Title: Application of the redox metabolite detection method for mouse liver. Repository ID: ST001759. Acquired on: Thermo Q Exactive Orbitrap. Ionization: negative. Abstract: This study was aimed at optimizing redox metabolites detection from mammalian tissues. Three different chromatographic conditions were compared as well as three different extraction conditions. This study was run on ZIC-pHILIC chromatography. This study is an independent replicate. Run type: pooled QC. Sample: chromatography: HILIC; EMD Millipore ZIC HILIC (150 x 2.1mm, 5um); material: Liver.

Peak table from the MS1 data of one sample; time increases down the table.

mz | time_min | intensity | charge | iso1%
469.018 | 9.34 | 4.1e4 | - | -
155.071 | 9.34 | 3.8e4 | - | -
558.065 | 9.34 | 3.4e4 | - | -
325.126 | 9.34 | 2.9e4 | - | -
449.109 | 9.36 | 3.3e4 | - | -
340.125 | 9.37 | 3.2e5 | - | -
503.055 | 9.37 | 1.4e5 | - | -
396.971 | 9.37 | 1.4e5 | - | -
166.054 | 9.37 | 1.1e5 | - | -
572.002 | 9.37 | 8.9e4 | - | -
259.977 | 9.37 | 6.6e4 | - | -
72.993 | 9.37 | 5.4e4 | - | -
383.101 | 9.37 | 5.2e4 | - | -
395.064 | 9.37 | 4.7e4 | - | -
159.066 | 9.37 | 4.3e4 | - | -
427.940 | 9.37 | 4.3e4 | - | -
130.015 | 9.37 | 4.1e4 | - | -
562.037 | 9.37 | 4.0e4 | - | -
347.043 | 9.37 | 4.0e4 | - | -
166.040 | 9.37 | 3.8e4 | - | -
159.030 | 9.37 | 3.8e4 | - | -
92.025 | 9.37 | 3.8e4 | - | -
114.056 | 9.37 | 3.6e4 | - | -
392.065 | 9.37 | 3.4e4 | - | -
392.052 | 9.37 | 3.2e4 | - | -
223.134 | 9.37 | 3.0e4 | - | -
478.069 | 9.39 | 1.6e5 | 1 | 23
200.056 | 9.39 | 1.0e5 | - | -
331.093 | 9.39 | 7.8e4 | - | -
113.036 | 9.39 | 6.2e4 | - | -
170.028 | 9.39 | 5.1e4 | - | -
141.092 | 9.39 | 4.9e4 | - | -
284.268 | 9.39 | 4.6e4 | - | -
116.960 | 9.39 | 4.3e4 | - | -
152.036 | 9.39 | 3.6e4 | - | -
625.069 | 9.39 | 3.4e4 | - | -
97.030 | 9.39 | 3.2e4 | - | -
305.212 | 9.39 | 3.1e4 | - | -
150.002 | 9.39 | 3.0e4 | - | -
299.100 | 9.39 | 2.9e4 | - | -
123.056 | 9.39 | 2.9e4 | - | -
185.969 | 9.42 | 1.3e5 | - | -
682.132 | 9.42 | 6.0e4 | - | -
105.936 | 9.42 | 5.6e4 | - | -
172.143 | 9.42 | 5.2e4 | - | -
254.078 | 9.42 | 4.9e4 | - | -
684.088 | 9.42 | 4.7e4 | 1 | 32
93.001 | 9.42 | 3.7e4 | - | -
537.022 | 9.42 | 2.9e4 | - | -
257.982 | 9.44 | 2.6e5 | 1 | 12
341.109 | 9.44 | 7.0e4 | - | -
500.051 | 9.44 | 6.5e4 | - | -
307.989 | 9.44 | 5.3e4 | - | -
224.083 | 9.44 | 3.5e4 | - | -
299.044 | 9.44 | 3.5e4 | - | -
154.087 | 9.44 | 3.3e4 | - | -
141.019 | 9.44 | 3.3e4 | - | -
96.985 | 9.44 | 3.1e4 | - | -
529.086 | 9.46 | 6.3e4 | - | -
355.050 | 9.47 | 4.0e4 | - | -
241.145 | 9.47 | 3.7e4 | - | -
166.023 | 9.47 | 2.9e4 | - | -
324.094 | 9.49 | 4.0e5 | 1 | 14
297.883 | 9.49 | 5.8e4 | - | -
663.153 | 9.49 | 1.0e5 | 1 | 34
369.018 | 9.49 | 6.4e4 | - | -
313.062 | 9.49 | 6.2e4 | - | -
156.943 | 9.49 | 4.7e4 | - | -
707.120 | 9.49 | 4.6e4 | - | -
122.968 | 9.49 | 4.0e4 | - | -
131.072 | 9.49 | 3.7e4 | - | -
113.061 | 9.49 | 3.4e4 | - | -
116.080 | 9.49 | 3.4e4 | - | -
93.019 | 9.49 | 3.3e4 | - | -
254.015 | 9.49 | 3.2e4 | - | -
116.035 | 9.49 | 3.1e4 | - | -
164.955 | 9.49 | 3.0e4 | - | -
198.954 | 9.49 | 3.0e4 | - | -
137.967 | 9.49 | 2.9e4 | - | -
155.072 | 9.49 | 2.9e4 | - | -
685.137 | 9.51 | 1.3e5 | 1 | 26
551.068 | 9.51 | 4.1e4 | - | -
397.018 | 9.51 | 3.8e4 | - | -
391.001 | 9.52 | 3.0e4 | - | -
348.025 | 9.54 | 9.3e4 | - | -
171.066 | 9.54 | 5.1e4 | - | -
369.029 | 9.54 | 3.5e4 | - | -
353.042 | 9.54 | 3.0e4 | - | -
232.925 | 9.54 | 2.8e4 | - | -
192.043 | 9.57 | 7.2e4 | - | -
356.976 | 9.57 | 6.3e4 | - | -
154.947 | 9.57 | 3.6e4 | - | -
321.131 | 9.57 | 3.3e4 | - | -
165.997 | 9.57 | 2.8e4 | - | -
102.056 | 9.59 | 3.7e5 | - | -
277.944 | 9.59 | 2.8e5 | 1 | 9
166.029 | 9.59 | 1.4e5 | - | -
570.998 | 9.59 | 1.2e5 | 1 | 24
96.978 | 9.59 | 1.1e5 | - | -
331.051 | 9.59 | 9.6e4 | - | -
334.071 | 9.59 | 6.3e4 | - | -
397.964 | 9.59 | 5.5e4 | - | -
337.078 | 9.59 | 5.0e4 | - | -
137.036 | 9.59 | 4.6e4 | - | -
274.105 | 9.59 | 3.8e4 | - | -
183.103 | 9.59 | 3.4e4 | - | -
487.029 | 9.61 | 6.2e4 | - | -
382.101 | 9.61 | 3.4e4 | - | -
465.047 | 9.62 | 1.2e5 | 1 | 14
188.963 | 9.62 | 9.3e4 | - | -
150.002 | 9.62 | 3.5e4 | - | -
516.072 | 9.62 | 3.3e4 | - | -
202.029 | 9.62 | 3.1e4 | - | -
286.060 | 9.64 | 3.1e5 | 1 | 9
340.125 | 9.64 | 1.3e5 | - | -
396.971 | 9.64 | 5.3e4 | - | -
250.093 | 9.64 | 4.9e4 | - | -
266.940 | 9.64 | 4.6e4 | - | -
319.048 | 9.64 | 4.6e4 | - | -
244.960 | 9.64 | 4.1e4 | - | -
493.125 | 9.64 | 3.7e4 | - | -
344.060 | 9.64 | 3.2e4 | - | -
184.002 | 9.64 | 3.2e4 | - | -
443.065 | 9.64 | 2.8e4 | - | -
315.081 | 9.66 | 9.8e4 | 1 | 15
168.028 | 9.67 | 4.0e5 | - | -
104.035 | 9.67 | 2.0e5 | - | -
280.020 | 9.67 | 1.3e5 | - | -
152.060 | 9.67 | 8.0e4 | - | -
208.021 | 9.67 | 7.3e4 | - | -
202.004 | 9.67 | 6.7e4 | - | -
285.002 | 9.67 | 5.9e4 | - | -
146.040 | 9.67 | 5.3e4 | - | -
337.063 | 9.67 | 4.2e4 | - | -
302.002 | 9.67 | 3.9e4 | - | -
185.118 | 9.67 | 3.6e4 | - | -
523.099 | 9.67 | 3.1e4 | - | -
147.043 | 9.67 | 3.0e4 | - | -
130.051 | 9.67 | 2.8e4 | - | -
199.098 | 9.67 | 2.8e4 | - | -
373.083 | 9.69 | 2.3e5 | - | -
331.089 | 9.69 | 6.0e4 | - | -
174.041 | 9.69 | 2.2e5 | - | -
74.025 | 9.69 | 2.0e5 | - | -
423.031 | 9.69 | 7.4e4 | - | -
335.075 | 9.69 | 6.1e4 | - | -
226.534 | 9.69 | 5.4e4 | - | -
236.031 | 9.69 | 4.7e4 | - | -
331.046 | 9.69 | 4.3e4 | - | -
557.082 | 9.69 | 3.8e4 | - | -
307.115 | 9.69 | 3.5e4 | - | -
546.127 | 9.69 | 3.0e4 | - | -
179.989 | 9.69 | 3.0e4 | - | -
198.955 | 9.69 | 2.8e4 | - | -
857.121 | 9.72 | 8.1e4 | - | -
229.959 | 9.72 | 7.7e4 | - | -
215.052 | 9.72 | 6.6e4 | - | -
142.999 | 9.72 | 4.3e4 | - | -
374.087 | 9.72 | 3.9e4 | - | -
346.072 | 9.74 | 1.2e5 | - | -
560.083 | 9.74 | 8.0e4 | - | -
247.094 | 9.74 | 1.4e5 | - | -
835.138 | 9.74 | 8.1e4 | - | -
547.019 | 9.74 | 7.4e4 | - | -
331.056 | 9.74 | 6.6e4 | - | -
154.995 | 9.74 | 4.7e4 | - | -
262.093 | 9.74 | 4.4e4 | - | -
299.044 | 9.74 | 3.1e4 | - | -
390.982 | 9.74 | 3.1e4 | - | -
320.063 | 9.74 | 3.0e4 | - | -
294.994 | 9.74 | 3.0e4 | - | -
93.019 | 9.74 | 3.0e4 | - | -
166.044 | 9.74 | 2.9e4 | - | -
628.072 | 9.76 | 2.8e4 | - | -
224.024 | 9.77 | 1.6e5 | - | -
218.067 | 9.77 | 1.3e5 | - | -
547.061 | 9.77 | 5.5e4 | 1 | 32
503.093 | 9.77 | 5.1e4 | - | -
154.947 | 9.77 | 3.8e4 | - | -
127.040 | 9.77 | 3.7e4 | - | -
94.993 | 9.77 | 3.4e4 | - | -
251.024 | 9.79 | 3.9e5 | - | -
506.053 | 9.79 | 2.9e5 | - | -
306.066 | 9.79 | 1.4e5 | - | -
153.990 | 9.79 | 7.4e4 | - | -
116.072 | 9.79 | 6.8e4 | - | -
580.048 | 9.79 | 6.6e4 | - | -
220.065 | 9.79 | 5.2e4 | - | -
251.525 | 9.79 | 4.9e4 | - | -
183.968 | 9.79 | 4.8e4 | - | -
221.182 | 9.79 | 4.1e4 | - | -
169.124 | 9.79 | 4.0e4 | - | -
125.007 | 9.79 | 3.7e4 | - | -
340.042 | 9.79 | 3.5e4 | - | -
402.057 | 9.79 | 3.5e4 | - | -
113.061 | 9.79 | 3.4e4 | - | -
355.025 | 9.79 | 3.2e4 | - | -
468.033 | 9.79 | 3.1e4 | - | -
252.022 | 9.79 | 3.0e4 | - | -
156.030 | 9.82 | 1.8e5 | - | -
160.062 | 9.82 | 1.5e5 | - | -
226.084 | 9.82 | 1.1e5 | - | -
286.051 | 9.82 | 7.6e4 | - | -
105.997 | 9.82 | 6.1e4 | - | -
197.980 | 9.82 | 6.0e4 | - | -
137.041 | 9.82 | 6.0e4 | - | -
708.107 | 9.82 | 5.4e4 | - | -
179.046 | 9.82 | 4.8e4 | - | -
214.083 | 9.82 | 3.7e4 | - | -
159.066 | 9.82 | 3.1e4 | - | -
125.766 | 9.82 | 2.8e4 | - | -
686.125 | 9.84 | 2.1e5 | 1 | 29
507.057 | 9.84 | 5.0e4 | - | -
390.548 | 9.84 | 4.3e4 | - | -
197.057 | 9.84 | 1.6e5 | - | -
320.358 | 9.84 | 1.3e5 | 3 | 51
122.985 | 9.84 | 1.2e5 | - | -
412.065 | 9.84 | 1.2e5 | - | -
260.071 | 9.84 | 9.7e4 | - | -
435.545 | 9.84 | 9.0e4 | 2 | 40
203.050 | 9.84 | 7.4e4 | - | -
386.063 | 9.84 | 6.8e4 | - | -
248.518 | 9.84 | 5.5e4 | - | -
91.040 | 9.84 | 4.3e4 | - | -
151.994 | 9.84 | 4.3e4 | - | -
160.008 | 9.84 | 4.1e4 | - | -
541.003 | 9.84 | 3.9e4 | - | -
317.028 | 9.84 | 3.8e4 | - | -
397.131 | 9.84 | 3.5e4 | - | -
127.999 | 9.84 | 3.5e4 | - | -
713.022 | 9.84 | 3.4e4 | - | -
114.056 | 9.84 | 3.4e4 | - | -
198.986 | 9.84 | 3.2e4 | - | -
236.037 | 9.84 | 3.0e4 | - | -
270.073 | 9.84 | 2.9e4 | - | -
459.065 | 9.86 | 4.4e4 | - | -
473.081 | 9.86 | 3.4e4 | - | -
278.529 | 9.87 | 1.2e5 | - | -
131.083 | 9.87 | 1.2e5 | - | -
96.977 | 9.87 | 9.5e4 | - | -
498.043 | 9.87 | 7.5e4 | - | -
858.141 | 9.87 | 6.9e4 | - | -
152.012 | 9.87 | 6.6e4 | - | -
169.062 | 9.87 | 5.7e4 | - | -
229.029 | 9.87 | 5.1e4 | - | -
228.205 | 9.87 | 4.9e4 | - | -
112.040 | 9.87 | 4.5e4 | - | -
95.962 | 9.87 | 4.4e4 | - | -
326.961 | 9.87 | 4.3e4 | - | -
367.065 | 9.87 | 4.1e4 | - | -
683.059 | 9.87 | 3.9e4 | - | -
390.081 | 9.87 | 3.5e4 | - | -
326.043 | 9.87 | 3.1e4 | - | -
111.020 | 9.87 | 2.8e4 | - | -
446.034 | 9.89 | 3.9e5 | 1 | 18
354.073 | 9.89 | 2.4e5 | 1 | 11
170.998 | 9.89 | 1.9e5 | - | -
697.055 | 9.89 | 1.4e5 | 1 | 32
963.092 | 9.89 | 1.3e5 | 1 | 46
212.963 | 9.89 | 1.2e5 | - | -
304.115 | 9.89 | 1.1e5 | - | -
560.070 | 9.89 | 1.1e5 | - | -
205.528 | 9.89 | 9.8e4 | - | -
472.063 | 9.89 | 5.3e4 | - | -
341.072 | 9.89 | 5.2e4 | - | -
274.980 | 9.89 | 3.9e4 | - | -
156.001 | 9.89 | 3.7e4 | - | -
392.528 | 9.89 | 3.3e4 | - | -
156.996 | 9.89 | 3.2e4 | - | -
116.983 | 9.89 | 3.1e4 | - | -
525.068 | 9.89 | 2.9e4 | - | -
376.055 | 9.89 | 2.8e4 | - | -
326.026 | 9.91 | 3.2e4 | - | -
678.075 | 9.91 | 2.8e4 | - | -
566.980 | 9.92 | 3.0e5 | - | -
300.049 | 9.92 | 2.3e5 | - | -
248.984 | 9.92 | 2.1e5 | - | -
382.544 | 9.92 | 7.1e4 | - | -
459.045 | 9.92 | 5.7e4 | 2 | 35
331.126 | 9.92 | 5.6e4 | - | -
513.123 | 9.92 | 5.3e4 | - | -
307.060 | 9.92 | 5.2e4 | - | -
869.069 | 9.92 | 4.5e4 | - | -
168.043 | 9.92 | 4.1e4 | - | -
153.067 | 9.92 | 3.2e4 | - | -
262.153 | 9.92 | 2.9e4 | - | -
402.987 | 9.94 | 2.3e5 | - | -
370.023 | 9.94 | 3.4e4 | - | -
548.068 | 9.94 | 3.3e4 | - | -
515.034 | 9.94 | 8.4e4 | - | -
526.086 | 9.94 | 7.7e4 | - | -
174.089 | 9.94 | 7.1e4 | - | -
152.996 | 9.94 | 6.4e4 | - | -
384.976 | 9.94 | 6.1e4 | - | -
402.030 | 9.94 | 5.2e4 | - | -
218.031 | 9.94 | 5.2e4 | - | -
210.987 | 9.94 | 4.8e4 | - | -
618.049 | 9.94 | 4.0e4 | - | -
107.050 | 9.94 | 3.8e4 | - | -
155.071 | 9.94 | 3.8e4 | - | -
272.955 | 9.94 | 3.7e4 | - | -
208.962 | 9.94 | 3.2e4 | - | -
319.044 | 9.94 | 3.0e4 | - | -
698.103 | 9.94 | 3.0e4 | - | -
537.016 | 9.96 | 1.7e5 | 1 | 10
250.973 | 9.96 | 3.8e4 | - | -
365.003 | 9.97 | 3.3e5 | 1 | 6
598.037 | 9.97 | 1.0e5 | - | -
226.964 | 9.97 | 9.3e4 | - | -
366.966 | 9.97 | 7.2e4 | - | -
466.003 | 9.97 | 7.2e4 | - | -
351.006 | 9.97 | 5.7e4 | - | -
733.078 | 9.97 | 5.2e4 | - | -
389.031 | 9.97 | 5.0e4 | - | -
127.076 | 9.97 | 4.5e4 | - | -
166.041 | 9.97 | 3.6e4 | - | -
239.140 | 9.97 | 3.2e4 | - | -
334.126 | 9.97 | 3.0e4 | - | -
403.990 | 9.97 | 2.7e4 | - | -
371.020 | 9.99 | 1.3e5 | - | -
567.983 | 9.99 | 6.3e4 | - | -
216.135 | 9.99 | 6.1e4 | - | -
620.021 | 9.99 | 5.9e4 | - | -
404.991 | 9.99 | 5.0e4 | - | -
395.064 | 9.99 | 3.8e4 | - | -
558.999 | 9.99 | 3.7e4 | - | -
483.183 | 9.99 | 3.1e4 | - | -
595.022 | 10.01 | 3.6e4 | - | -
211.001 | 10.03 | 1.6e5 | - | -
245.971 | 10.03 | 1.5e5 | - | -
290.968 | 10.03 | 1.0e5 | - | -
392.037 | 10.03 | 6.9e4 | - | -
423.009 | 10.03 | 6.1e4 | - | -
553.047 | 10.03 | 6.1e4 | - | -
386.982 | 10.03 | 5.1e4 | - | -
425.039 | 10.03 | 4.8e4 | - | -
117.023 | 10.03 | 3.7e4 | - | -
92.025 | 10.03 | 3.7e4 | - | -
232.981 | 10.03 | 3.6e4 | - | -
413.075 | 10.03 | 3.3e4 | - | -
127.004 | 10.03 | 3.3e4 | - | -
439.050 | 10.03 | 3.2e4 | - | -
463.969 | 10.03 | 2.8e4 | - | -
73.030 | 10.06 | 3.3e5 | - | -
273.038 | 10.06 | 7.5e4 | - | -
421.039 | 10.06 | 6.8e4 | - | -
517.025 | 10.06 | 6.7e4 | - | -
385.016 | 10.06 | 5.8e4 | - | -
750.064 | 10.06 | 4.9e4 | - | -
800.076 | 10.06 | 4.6e4 | - | -
323.013 | 10.06 | 3.6e4 | - | -
494.047 | 10.06 | 3.4e4 | - | -
323.049 | 10.06 | 3.3e4 | - | -
337.056 | 10.08 | 4.8e4 | - | -
306.986 | 10.10 | 3.9e5 | 1 | 14
385.063 | 10.10 | 2.4e5 | - | -
280.023 | 10.10 | 2.3e5 | - | -
408.047 | 10.10 | 2.2e5 | - | -
303.035 | 10.10 | 2.1e5 | - | -
124.007 | 10.10 | 1.9e5 | - | -
257.982 | 10.10 | 1.7e5 | - | -
152.989 | 10.10 | 1.7e5 | - | -
647.067 | 10.10 | 1.5e5 | 1 | 17
375.038 | 10.10 | 1.3e5 | 1 | 12
390.037 | 10.10 | 1.3e5 | - | -
426.056 | 10.10 | 1.1e5 | - | -
295.885 | 10.10 | 8.7e4 | - | -
448.005 | 10.10 | 8.3e4 | - | -
393.049 | 10.10 | 7.9e4 | - | -
297.883 | 10.10 | 7.1e4 | - | -
407.028 | 10.10 | 6.8e4 | - | -
133.014 | 10.10 | 6.7e4 | - | -
286.060 | 10.10 | 5.9e4 | - | -
365.053 | 10.10 | 5.7e4 | - | -
247.049 | 10.10 | 5.7e4 | - | -
426.938 | 10.10 | 5.7e4 | - | -
341.005 | 10.10 | 5.3e4 | - | -
230.022 | 10.10 | 5.2e4 | - | -
557.082 | 10.10 | 5.1e4 | - | -
117.015 | 10.10 | 5.0e4 | - | -
259.985 | 10.10 | 4.3e4 | - | -
570.999 | 10.10 | 4.2e4 | - | -
499.061 | 10.10 | 4.1e4 | - | -
217.016 | 10.10 | 3.6e4 | - | -
183.103 | 10.10 | 3.5e4 | - | -
341.026 | 10.10 | 3.1e4 | - | -
340.126 | 10.10 | 3.1e4 | - | -
154.087 | 10.10 | 3.1e4 | - | -
608.080 | 10.12 | 1.8e5 | 1 | 18
564.964 | 10.12 | 5.1e4 | - | -
586.993 | 10.12 | 3.9e4 | - | -
101.024 | 10.14 | 3.9e5 | - | -
345.011 | 10.14 | 1.9e5 | 1 | 11
533.066 | 10.14 | 1.7e5 | 1 | 14
164.057 | 10.14 | 1.5e5 | - | -
111.020 | 10.14 | 9.0e4 | - | -
493.027 | 10.14 | 7.5e4 | 1 | 19
74.994 | 10.14 | 2.9e4 | - | -
357.104 | 10.16 | 1.4e5 | 1 | 19
537.038 | 10.16 | 3.3e4 | - | -
